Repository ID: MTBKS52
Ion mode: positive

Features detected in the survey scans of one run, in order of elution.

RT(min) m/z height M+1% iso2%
17.91 125.965 1.4e1 - -
17.91 179.001 8.1e0 - -
17.92 126.964 3.4e1 - -
17.92 127.972 1.6e1 - -
17.92 121.963 7.1e0 - -
17.93 183.986 2.6e1 - -
17.94 146.980 2.8e1 - -
17.94 136.460 1.5e1 - -
17.94 273.894 1.2e1 - -
17.94 144.988 3.2e1 - -
17.94 170.970 1.0e1 - -
17.95 110.521 3.5e1 - -
17.96 127.458 1.7e1 - -
17.96 134.478 6.1e0 - -
17.97 127.966 1.4e1 - -
17.97 261.382 6.7e0 - -
17.98 263.869 3.5e1 - -
17.98 129.958 2.1e1 - -
17.98 291.857 1.7e1 - -
17.98 109.022 1.7e1 - -
17.99 187.962 1.6e1 - -
17.99 148.471 1.2e1 - -
17.99 195.995 1.2e1 - -
17.99 105.954 7.1e0 - -
18.00 480.718 2.8e1 - -
18.00 306.892 1.0e1 - -
18.00 108.966 9.1e0 - -
18.01 285.893 2.6e1 - -
18.01 199.991 1.5e1 - -
18.01 103.962 1.0e1 - -
18.01 148.966 7.1e0 - -
18.02 289.894 2.1e1 - -
18.02 525.721 1.7e1 - -
18.02 599.648 6.1e0 - -
18.03 257.894 1.8e1 - -
18.03 127.962 1.3e1 - -
18.03 598.654 7.5e0 - -
18.04 262.873 2.0e1 - -
18.04 288.892 2.0e1 - -
18.04 409.784 1.5e1 - -
